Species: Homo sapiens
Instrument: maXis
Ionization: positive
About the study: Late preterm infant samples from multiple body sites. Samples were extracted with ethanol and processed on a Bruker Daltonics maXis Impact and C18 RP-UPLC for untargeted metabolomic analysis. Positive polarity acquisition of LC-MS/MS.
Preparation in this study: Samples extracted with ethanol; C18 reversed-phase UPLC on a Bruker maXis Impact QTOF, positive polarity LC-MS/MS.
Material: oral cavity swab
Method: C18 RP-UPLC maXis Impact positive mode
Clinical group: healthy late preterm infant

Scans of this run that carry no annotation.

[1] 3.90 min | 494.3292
492.2941 (3) 491.7929 (7) 491.2927 (13) 319.1321 (3) 303.1270 (2) 285.0810 (4) 283.1653 (5) 277.1176 (3) 267.0705 (3) 239.1638 (3) 233.0904 (4) 221.1520 (5) 215.0367 (5) 197.0246 (4) 178.1260 (6) 177.1221 (37) 168.1157 (3) 164.1146 (2) 155.1103 (10) 151.0481 (3) 146.1036 (7) 142.1000 (3) 134.0960 (6) 133.0941 (100) 131.0803 (3) 124.0882 (23) 113.0654 (2) 111.0781 (6) 107.0782 (4) 105.0387 (3) 102.0744 (31) 90.0681 (3) 89.0651 (99) 87.0499 (22) 80.0601 (17) 73.0324 (15)

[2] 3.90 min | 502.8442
501.2892 (3) 479.2753 (2) 435.2442 (2) 419.2541 (2) 293.1523 (2) 285.0805 (3) 283.1898 (3) 265.1781 (3) 243.1321 (2) 233.0883 (3) 221.1503 (12) 188.1126 (3) 178.1269 (4) 177.1231 (43) 175.1111 (3) 166.0995 (6) 155.1077 (10) 146.1024 (8) 144.0846 (11) 134.0981 (10) 133.0938 (100) 131.0782 (4) 124.0889 (19) 117.0967 (2) 111.0808 (3) 102.0734 (17) 90.0694 (3) 89.0655 (78) 87.0493 (10) 80.0593 (9) 73.0332 (6)

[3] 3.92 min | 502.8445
501.2924 (4) 501.2487 (2) 435.2489 (2) 419.2542 (3) 309.2065 (2) 295.0686 (3) 285.0793 (3) 283.1920 (2) 277.1187 (3) 267.0682 (2) 233.0941 (4) 221.1506 (7) 181.0607 (2) 178.1268 (6) 177.1221 (35) 175.1053 (4) 166.1031 (3) 155.1088 (5) 149.0686 (3) 146.1035 (7) 144.0833 (7) 134.0973 (7) 133.0936 (100) 131.0749 (4) 124.0878 (16) 115.0823 (4) 111.0795 (4) 107.0767 (4) 105.0395 (4) 102.0747 (20) 90.0668 (5) 89.0650 (91) 87.0508 (10) 80.0606 (8) 73.0331 (8) 58.0486 (4)

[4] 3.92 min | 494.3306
492.3235 (6) 492.2866 (11) 491.7898 (10) 491.2968 (25) 475.3040 (5) 355.1284 (6) 335.1355 (7) 334.1208 (9) 285.0828 (22) 283.1681 (6) 281.1561 (9) 277.1209 (16) 267.0725 (9) 265.1613 (5) 233.0931 (12) 221.1477 (7) 215.0356 (13) 181.0611 (5) 178.1288 (5) 177.1215 (34) 175.1063 (6) 168.1202 (5) 149.0681 (9) 146.1038 (12) 133.0938 (87) 124.0886 (19) 111.0831 (5) 107.0558 (10) 105.0395 (9) 102.0738 (42) 90.0698 (8) 89.0654 (100) 87.0470 (7) 80.0593 (18) 73.0331 (15) 58.0464 (5)

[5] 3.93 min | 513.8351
511.3164 (4) 511.2798 (4) 492.2912 (4) 491.2963 (6) 435.2452 (4) 309.2124 (4) 305.1532 (6) 303.1387 (6) 283.1940 (4) 277.1145 (10) 240.1264 (5) 233.0927 (5) 221.1496 (10) 218.1105 (4) 199.1389 (5) 178.1271 (7) 177.1227 (50) 175.1056 (6) 166.1029 (9) 155.1105 (11) 146.1011 (6) 144.0864 (14) 134.0976 (7) 133.0943 (100) 131.0786 (5) 124.0888 (14) 111.0792 (5) 102.0733 (16) 90.0693 (5) 89.0652 (67) 87.0490 (5) 80.0585 (9) 73.0337 (7)

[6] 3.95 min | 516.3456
514.3163 (4) 513.8044 (5) 513.3083 (11) 359.2021 (2) 355.1389 (3) 306.1653 (2) 305.1541 (11) 239.1577 (3) 233.0902 (4) 221.1519 (7) 211.1796 (2) 177.1231 (26) 175.1077 (4) 159.1120 (2) 155.1098 (10) 146.1009 (9) 144.0887 (3) 142.1012 (3) 134.0974 (9) 133.0941 (100) 131.0816 (3) 124.0893 (24) 117.0979 (2) 115.0841 (2) 113.0679 (3) 111.0791 (4) 107.0764 (3) 102.0733 (34) 90.0697 (6) 89.0653 (99) 87.0493 (12) 80.0613 (14) 73.0336 (16)

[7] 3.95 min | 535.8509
533.3202 (5) 513.3107 (4) 479.2749 (3) 337.1250 (3) 283.1935 (3) 277.1143 (6) 265.1811 (4) 221.1516 (17) 210.1288 (3) 188.1144 (6) 178.1276 (6) 177.1227 (56) 175.1064 (5) 166.1007 (18) 155.1089 (10) 146.1024 (6) 144.0862 (25) 134.0977 (8) 133.0939 (100) 131.0792 (6) 124.0891 (11) 111.0805 (4) 102.0744 (13) 90.0686 (5) 89.0657 (65) 87.0508 (6) 80.0595 (4)

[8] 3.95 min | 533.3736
513.8040 (4) 513.3093 (4) 419.2470 (4) 323.1632 (3) 283.1926 (5) 277.1126 (7) 265.1796 (4) 262.1414 (3) 251.0982 (4) 240.1288 (4) 221.1524 (12) 218.1118 (4) 210.1322 (4) 188.1128 (7) 181.0599 (4) 178.1259 (5) 177.1224 (51) 175.1054 (4) 166.1010 (15) 155.1102 (12) 146.1014 (3) 144.0856 (24) 134.0966 (7) 133.0936 (100) 131.0799 (4) 124.0888 (8) 111.0783 (3) 102.0741 (13) 89.0653 (68) 87.0496 (6) 80.0600 (7)

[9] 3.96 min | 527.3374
527.3367 (3) 525.2986 (5) 525.2260 (2) 524.3515 (2) 309.2086 (2) 283.1979 (2) 239.1665 (3) 221.1534 (12) 211.1456 (5) 193.1337 (2) 188.1113 (3) 181.0608 (10) 178.1251 (3) 177.1231 (44) 175.1046 (4) 166.0995 (6) 155.1097 (6) 149.0689 (3) 146.1052 (4) 144.0857 (12) 135.1094 (3) 134.0987 (8) 133.0938 (100) 131.0793 (5) 124.0881 (18) 117.0981 (3) 111.0796 (2) 107.0786 (3) 102.0737 (18) 90.0695 (5) 89.0652 (66) 87.0492 (13) 80.0601 (10) 73.0325 (4)

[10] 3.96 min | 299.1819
275.0699 (7) 265.1584 (14) 263.1748 (5) 259.1019 (6) 247.1028 (6) 227.1407 (6) 219.1529 (6) 205.1348 (5) 201.0322 (7) 197.0249 (6) 187.1230 (12) 173.1440 (7) 165.1005 (5) 163.1215 (17) 161.1063 (6) 149.1084 (8) 149.0705 (6) 147.0903 (8) 145.1091 (15) 139.0860 (5) 137.1051 (5) 137.0697 (8) 135.1260 (12) 133.1096 (8) 133.0720 (16) 123.0857 (6) 121.1064 (9) 109.0711 (8) 108.0600 (5) 107.0921 (6) 107.0558 (100) 105.0761 (9) 105.0405 (7) 99.0506 (6) 95.0928 (11) 79.0611 (5)

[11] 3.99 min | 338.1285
338.1271 (72) 336.2075 (28) 321.2421 (17) 297.0602 (22) 293.0923 (21) 277.1187 (19) 275.0720 (100) 259.1026 (26) 257.0639 (18) 239.0512 (20) 211.0535 (14) 201.0330 (20) 197.0301 (16) 161.1088 (17) 159.9920 (16) 151.0832 (17) 149.1005 (21) 137.1039 (16) 133.1064 (15) 119.0924 (13) 109.0708 (25) 105.0419 (22)

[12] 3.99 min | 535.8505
534.3152 (3) 534.2883 (3) 533.3039 (5) 338.1300 (3) 337.1255 (21) 335.2050 (4) 335.1706 (3) 333.1873 (3) 333.0816 (4) 325.1833 (3) 325.1479 (5) 321.1875 (3) 295.1244 (3) 277.1555 (3) 277.1146 (9) 275.0819 (4) 259.1005 (5) 221.1532 (4) 177.1226 (30) 159.1128 (4) 155.1099 (6) 146.1031 (9) 144.0871 (4) 134.0955 (8) 133.0944 (100) 132.0833 (3) 131.0782 (6) 124.0882 (31) 117.1015 (5) 111.0791 (8) 107.0777 (4) 102.0746 (31) 89.0657 (85) 87.0496 (10) 80.0601 (27) 73.0334 (18)

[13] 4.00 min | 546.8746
545.3110 (2) 339.1324 (3) 338.1281 (17) 337.1253 (100) 335.2085 (2) 277.1129 (3) 237.1242 (5) 233.0930 (15) 221.1535 (6) 177.1227 (25) 175.1084 (2) 166.0987 (2) 159.1129 (2) 155.1087 (4) 146.1047 (3) 144.0843 (6) 134.0975 (2) 133.0943 (56) 131.0783 (3) 124.0880 (13) 117.1002 (3) 102.0746 (9) 90.0661 (2) 89.0655 (44) 87.0494 (5) 80.0607 (5) 73.0342 (2)

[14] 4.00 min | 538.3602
536.3215 (11) 535.8184 (11) 535.3215 (27) 535.2778 (8) 365.1598 (6) 357.1511 (6) 339.1801 (5) 338.1258 (6) 337.1243 (40) 335.2061 (6) 297.1325 (6) 277.1143 (18) 261.1161 (29) 243.1064 (23) 225.1614 (5) 225.1258 (5) 225.0965 (6) 221.1497 (7) 178.1263 (12) 177.1197 (22) 159.1176 (7) 155.1099 (15) 149.0705 (6) 146.1048 (11) 144.0848 (6) 134.0967 (13) 133.0936 (100) 124.0894 (22) 117.0944 (8) 111.0797 (5) 102.0750 (53) 89.0655 (90) 87.0481 (11) 80.0614 (15) 73.0339 (17) 58.0483 (12)

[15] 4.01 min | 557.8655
556.2236 (5) 555.2219 (14) 389.1116 (5) 347.2053 (4) 337.1238 (4) 295.1228 (4) 277.1121 (34) 260.1024 (4) 259.1023 (17) 241.0918 (5) 221.1522 (13) 188.1145 (10) 178.1261 (5) 177.1224 (40) 175.1057 (5) 166.1013 (12) 155.1097 (11) 149.0678 (11) 146.1061 (4) 144.0856 (17) 134.0959 (8) 133.0940 (100) 131.0786 (7) 124.0890 (14) 102.0751 (15) 90.0681 (6) 89.0654 (59) 87.0503 (10) 80.0598 (5) 73.0334 (7)

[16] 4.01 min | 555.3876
553.3381 (26) 552.3627 (9) 552.3087 (6) 535.3164 (6) 437.2661 (6) 433.1748 (6) 389.1078 (6) 385.2079 (6) 371.1049 (7) 369.1780 (6) 365.1628 (10) 347.2080 (9) 337.1228 (14) 325.1237 (7) 309.2109 (8) 295.1305 (6) 277.1127 (54) 261.1204 (11) 260.0867 (6) 259.0970 (32) 241.0900 (11) 221.1508 (19) 199.1418 (7) 188.1121 (12) 177.1229 (50) 166.1005 (9) 155.1068 (8) 149.0685 (12) 144.0869 (33) 133.0934 (100) 124.0881 (10) 117.0965 (6) 102.0724 (17) 89.0652 (79) 87.0508 (6) 80.0616 (8)

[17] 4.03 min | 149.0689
149.0685 (24) 106.0437 (13) 105.0419 (100) 95.0549 (35) 91.0600 (3) 78.0469 (3) 77.0431 (21)

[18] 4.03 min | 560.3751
558.3558 (3) 557.8397 (4) 557.3310 (9) 385.2086 (3) 351.2408 (2) 351.1974 (4) 338.1259 (7) 337.1248 (83) 335.2023 (7) 283.1911 (4) 277.1144 (3) 249.1613 (15) 247.1022 (4) 243.1012 (3) 233.0934 (3) 227.1794 (3) 223.1650 (3) 221.1534 (9) 178.1293 (3) 177.1232 (38) 168.1183 (5) 155.1096 (9) 149.0691 (12) 146.1030 (6) 134.0977 (10) 133.0937 (100) 131.0777 (6) 124.0890 (35) 123.0864 (3) 117.0981 (4) 111.0809 (6) 102.0743 (37) 89.0655 (72) 87.0509 (10) 80.0599 (11) 73.0340 (15)

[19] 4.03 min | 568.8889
567.3419 (8) 383.1942 (3) 347.1826 (3) 338.1290 (3) 337.1262 (8) 287.1636 (3) 283.1872 (4) 265.1819 (3) 263.0975 (3) 261.1176 (10) 245.0853 (3) 243.0998 (3) 221.1511 (11) 202.1172 (3) 199.1389 (5) 188.1144 (3) 184.0829 (3) 177.1220 (45) 175.1089 (5) 166.1009 (6) 155.1100 (10) 149.0690 (4) 146.1022 (4) 144.0860 (9) 134.0970 (7) 133.0944 (100) 131.0769 (3) 124.0888 (15) 117.0987 (4) 113.0636 (2) 107.0766 (5) 102.0739 (13) 89.0656 (65) 87.0497 (6) 80.0602 (8) 73.0334 (4)

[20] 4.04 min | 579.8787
577.3688 (4) 551.3393 (4) 367.1671 (4) 365.1562 (8) 351.1979 (4) 338.1279 (9) 337.1238 (23) 283.1907 (5) 277.1121 (4) 267.1730 (20) 265.1593 (6) 221.1518 (15) 188.1137 (6) 178.1237 (5) 177.1223 (65) 166.1001 (25) 155.1095 (8) 146.1020 (7) 144.0855 (30) 134.0965 (8) 133.0942 (100) 131.0784 (6) 124.0891 (10) 117.0985 (4) 102.0757 (10) 89.0652 (79) 87.0497 (9) 80.0583 (7)

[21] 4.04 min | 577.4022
575.3334 (5) 391.2144 (3) 367.2325 (3) 367.1656 (4) 366.1631 (23) 365.2160 (4) 365.1574 (100) 349.2193 (7) 349.1838 (6) 337.1257 (27) 267.1721 (11) 265.1842 (4) 265.1562 (3) 261.1227 (10) 243.1113 (5) 233.0921 (10) 232.1437 (3) 221.1523 (18) 188.1162 (3) 178.1246 (4) 177.1225 (36) 175.1074 (5) 166.1009 (16) 155.1073 (9) 146.1035 (5) 144.0858 (16) 134.0988 (6) 133.0945 (85) 131.0780 (6) 124.0892 (10) 117.0987 (3) 102.0742 (9) 89.0654 (41) 87.0505 (6)

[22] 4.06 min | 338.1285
338.1313 (100) 336.2073 (41) 322.2186 (18) 320.2469 (28) 319.1745 (14) 287.1450 (13) 215.0379 (39) 197.0283 (13) 183.0216 (14) 179.1339 (16) 179.0135 (16) 163.0853 (36) 151.0833 (19) 149.1046 (21) 149.0722 (18) 145.1131 (14) 137.1041 (15) 137.0672 (15) 131.0938 (13) 123.0856 (24) 95.0927 (16)

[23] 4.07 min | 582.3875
580.3890 (3) 580.3447 (5) 579.8552 (4) 579.3558 (12) 579.2997 (3) 385.2174 (3) 338.1308 (5) 337.1269 (17) 287.1689 (3) 285.1249 (4) 268.1780 (5) 268.0995 (3) 267.1744 (28) 265.1566 (7) 263.1381 (3) 221.1488 (5) 199.1384 (3) 178.1277 (4) 177.1244 (32) 175.1069 (4) 155.1093 (14) 146.1039 (13) 144.0855 (6) 134.0965 (5) 133.0938 (100) 131.0780 (6) 124.0892 (34) 117.1001 (3) 113.0663 (3) 111.0800 (6) 107.0765 (3) 102.0742 (29) 89.0655 (54) 87.0505 (16) 80.0601 (6) 73.0336 (9)

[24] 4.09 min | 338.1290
338.1294 (100) 336.1753 (16) 322.2196 (25) 321.2530 (15) 320.2393 (28) 319.2166 (18) 304.2126 (22) 302.2277 (27) 274.1985 (23) 267.0716 (22) 215.0356 (35) 197.0214 (17) 183.0110 (16) 181.0880 (15) 163.0817 (16) 149.1046 (25) 149.0704 (17) 137.0675 (15) 119.0936 (25) 111.0886 (15) 107.0917 (22) 99.0496 (15) 85.0358 (18)

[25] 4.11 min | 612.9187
611.3737 (8) 611.2874 (4) 385.2132 (8) 383.1823 (4) 365.1654 (4) 353.1755 (4) 349.2149 (4) 346.2910 (5) 338.1317 (7) 337.1219 (14) 303.1490 (4) 299.1642 (4) 283.1866 (7) 281.1612 (4) 267.1777 (4) 221.1488 (6) 189.1393 (4) 178.1260 (4) 177.1236 (35) 175.1059 (7) 166.1029 (6) 155.1091 (16) 149.0699 (6) 146.1025 (14) 144.0858 (6) 144.0667 (4) 134.0987 (5) 133.0949 (100) 133.0569 (5) 131.0769 (9) 124.0891 (11) 107.0563 (11) 102.0736 (8) 89.0660 (85) 87.0494 (11) 80.0606 (8)

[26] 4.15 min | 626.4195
624.3873 (4) 624.3111 (4) 624.0724 (29) 623.3950 (6) 623.0719 (100) 559.0557 (5) 541.0473 (11) 479.0209 (5) 403.2228 (7) 401.1905 (5) 399.2278 (5) 399.1926 (5) 399.1603 (5) 397.1768 (4) 385.2123 (4) 367.2339 (4) 337.1308 (7) 316.1288 (4) 313.1090 (4) 311.1653 (7) 309.1816 (5) 301.1113 (6) 299.0762 (14) 283.1071 (5) 187.1203 (5) 177.1234 (9) 169.0635 (7) 155.1096 (4) 151.0484 (45) 144.0856 (4) 133.0940 (23) 133.0738 (14) 124.0889 (7) 107.0559 (20) 102.0767 (6) 89.0660 (15)

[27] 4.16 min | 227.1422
227.1418 (6) 163.1226 (90) 149.0689 (25) 145.1099 (95) 143.0935 (10) 135.1260 (72) 135.0897 (14) 133.1059 (7) 131.0932 (13) 130.0847 (17) 127.0820 (9) 123.0863 (11) 121.1077 (22) 121.0723 (22) 119.0943 (22) 117.0779 (25) 115.0640 (9) 111.0537 (7) 109.1072 (7) 109.0713 (23) 107.0921 (58) 107.0571 (27) 105.0760 (34) 105.0415 (53) 99.0511 (18) 97.0341 (6) 96.0959 (7) 95.0921 (100) 95.0546 (24) 93.0762 (79) 91.0597 (33) 83.0558 (8) 81.0745 (37) 79.0592 (65) 77.0440 (7) 67.0606 (15)

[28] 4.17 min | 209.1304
150.0757 (4) 149.0692 (43) 145.1096 (3) 135.1266 (4) 135.0870 (4) 133.1093 (3) 121.1086 (3) 121.0711 (3) 119.0940 (4) 117.0767 (4) 109.0708 (3) 107.0924 (5) 107.0571 (4) 106.0444 (5) 105.0780 (5) 105.0403 (100) 95.0916 (8) 95.0557 (11) 93.0760 (11) 91.0612 (7) 81.0749 (6) 79.0608 (6) 77.0433 (8)

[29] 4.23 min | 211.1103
205.0479 (2) 203.1075 (12) 201.0942 (4) 185.0963 (3) 183.0808 (2) 175.0773 (4) 173.0610 (2) 155.1158 (3) 151.0373 (4) 150.0719 (5) 149.0689 (58) 133.0279 (5) 119.0932 (2) 115.0144 (2) 109.1070 (2) 106.0442 (7) 105.0405 (100) 95.0922 (2) 95.0549 (10) 91.0617 (3) 79.0596 (3) 77.0442 (6) 67.0606 (2)

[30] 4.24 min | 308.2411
308.2409 (100) 292.2360 (1) 291.2328 (13) 290.2292 (68) 263.2353 (2) 262.2325 (11) 206.1659 (2) 192.1510 (4) 179.1414 (11) 178.1339 (2) 137.0903 (2) 136.0841 (7) 123.0752 (3) 122.0675 (5)

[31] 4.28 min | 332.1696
209.1302 (4) 150.0718 (8) 149.0688 (100) 106.0445 (2) 105.0402 (24)

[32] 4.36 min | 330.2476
209.1304 (17) 191.1183 (5) 181.1329 (3) 163.1213 (3) 155.1150 (2) 150.0731 (7) 149.0688 (100) 127.1185 (3) 125.0669 (5) 105.0403 (25)

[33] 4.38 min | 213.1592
175.0417 (3) 173.0249 (2) 150.0722 (6) 149.0686 (37) 133.1098 (3) 123.1238 (3) 111.0867 (3) 107.0938 (3) 106.0448 (6) 105.0754 (3) 105.0405 (100) 95.0547 (17) 84.9658 (4) 77.0442 (6)

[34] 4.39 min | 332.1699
209.1298 (4) 150.0718 (10) 149.0689 (100) 130.1308 (4) 105.0397 (24)

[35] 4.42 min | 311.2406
309.2407 (6) 309.1832 (3) 264.1326 (4) 215.0453 (4) 195.1024 (6) 175.1209 (3) 173.1465 (3) 167.1163 (3) 165.1387 (4) 165.1031 (6) 163.1218 (4) 156.0883 (3) 153.1000 (4) 151.1222 (3) 149.1057 (8) 149.0685 (100) 149.0227 (3) 147.1234 (5) 137.1059 (3) 136.0885 (3) 135.0902 (5) 133.1085 (5) 131.0941 (4) 125.1034 (9) 123.0891 (7) 119.0913 (6) 117.0759 (3) 109.1073 (4) 107.0922 (13) 105.0760 (5) 105.0405 (51) 97.1081 (6) 95.0926 (5) 95.0531 (3) 93.0747 (10) 91.0608 (4)

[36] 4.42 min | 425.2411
425.2402 (100) 423.2581 (36) 422.2827 (9) 422.2480 (6) 351.2343 (10) 270.1927 (7) 269.1905 (26) 263.0944 (8) 259.1480 (6) 249.0791 (7) 245.1531 (7) 237.1710 (10) 231.0685 (9) 229.1584 (6) 227.1448 (18) 219.1621 (7) 209.0905 (13) 183.1119 (6) 181.0008 (15) 173.1308 (6) 171.1089 (6) 161.1049 (6) 153.0039 (10) 151.1210 (10) 149.1469 (8) 149.1055 (9) 147.1265 (5) 133.1088 (8) 125.1052 (11) 123.1261 (6) 123.0873 (7) 114.0729 (8) 109.1084 (13) 109.0726 (6) 107.0939 (10) 96.0515 (8)

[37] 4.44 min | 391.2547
389.2182 (55) 374.2491 (13) 373.2472 (79) 356.2383 (15) 355.2302 (38) 246.1553 (13) 245.1526 (77) 231.1359 (41) 227.1429 (78) 217.1547 (56) 215.0374 (27) 214.1273 (13) 213.1232 (32) 203.1414 (52) 197.0222 (11) 189.1242 (77) 175.1075 (48) 171.1111 (43) 165.1031 (10) 163.0835 (12) 157.0956 (70) 153.0994 (20) 149.1045 (14) 143.1122 (21) 139.0838 (22) 135.0870 (23) 133.1085 (9) 129.0997 (35) 125.1045 (100) 111.0867 (65) 109.1088 (11) 107.0921 (28) 105.0400 (18) 97.1075 (92) 83.0911 (69) 81.0753 (10)

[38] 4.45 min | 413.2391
413.2409 (100) 411.3051 (9) 411.2265 (17) 410.2791 (8) 351.1595 (9) 310.1332 (5) 296.1167 (10) 249.1315 (6) 245.1497 (5) 215.0344 (13) 211.1602 (7) 209.1303 (8) 197.0253 (12) 179.1191 (6) 171.1113 (6) 167.0815 (5) 163.1217 (6) 161.1070 (8) 153.0988 (6) 149.1049 (11) 149.0688 (20) 147.1257 (6) 143.1166 (6) 139.0833 (6) 137.1046 (5) 135.1245 (5) 135.0879 (7) 125.1030 (7) 119.0938 (6) 109.1077 (7) 109.0729 (7) 107.0923 (7) 105.0407 (14)

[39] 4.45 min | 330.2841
209.1294 (3) 184.1448 (5) 150.0723 (5) 149.0687 (100) 144.1467 (12) 107.0920 (2) 106.0436 (2) 105.0402 (27)

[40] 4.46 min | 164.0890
106.0451 (8) 105.0415 (100) 96.0586 (3) 95.0555 (33) 84.9647 (2) 77.0445 (23)
